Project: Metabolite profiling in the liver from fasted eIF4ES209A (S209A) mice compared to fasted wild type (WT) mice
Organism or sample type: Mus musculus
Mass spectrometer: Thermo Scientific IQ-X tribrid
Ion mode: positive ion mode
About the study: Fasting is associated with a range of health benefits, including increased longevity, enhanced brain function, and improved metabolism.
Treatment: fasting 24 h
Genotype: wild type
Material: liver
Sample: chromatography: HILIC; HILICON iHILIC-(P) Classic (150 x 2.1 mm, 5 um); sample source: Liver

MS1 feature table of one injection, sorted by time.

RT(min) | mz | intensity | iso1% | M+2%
6.77 | 167.082 | 3.9e4 | - | -
6.77 | 192.137 | 3.5e4 | - | -
6.77 | 179.064 | 3.1e4 | - | -
6.77 | 744.253 | 2.9e4 | - | -
6.77 | 166.117 | 2.8e4 | - | -
6.77 | 97.991 | 2.6e4 | - | -
6.77 | 185.092 | 2.5e4 | - | -
6.80 | 118.082 | 1.5e5 | - | -
6.80 | 304.101 | 1.2e5 | - | -
6.80 | 234.097 | 1.0e5 | - | -
6.80 | 156.102 | 6.8e4 | - | -
6.80 | 263.160 | 5.2e4 | - | -
6.80 | 129.102 | 4.8e4 | - | -
6.80 | 611.221 | 3.3e4 | - | -
6.80 | 320.074 | 3.0e4 | - | -
6.80 | 154.086 | 2.8e4 | - | -
6.83 | 131.082 | 4.0e5 | - | -
6.83 | 362.139 | 3.7e5 | 17 | -
6.83 | 388.058 | 3.6e5 | 12 | 9
6.83 | 275.070 | 2.9e5 | - | -
6.83 | 274.091 | 2.9e5 | 12 | -
6.83 | 132.066 | 2.0e5 | - | -
6.83 | 132.077 | 1.2e5 | - | -
6.83 | 583.172 | 9.5e4 | - | -
6.83 | 560.206 | 7.2e4 | - | -
6.83 | 161.165 | 7.1e4 | - | -
6.83 | 179.049 | 6.9e4 | - | -
6.83 | 453.166 | 6.0e4 | - | -
6.83 | 230.096 | 5.4e4 | - | -
6.83 | 87.279 | 4.5e4 | - | -
6.83 | 867.038 | 4.1e4 | - | -
6.83 | 343.234 | 3.6e4 | - | -
6.83 | 124.059 | 3.3e4 | - | -
6.83 | 543.183 | 3.1e4 | - | -
6.83 | 126.103 | 3.0e4 | - | -
6.83 | 371.100 | 2.8e4 | - | -
6.85 | 357.214 | 3.8e5 | 16 | -
6.85 | 151.054 | 3.6e5 | 7 | -
6.85 | 310.114 | 3.4e5 | 13 | -
6.85 | 292.103 | 1.5e5 | - | -
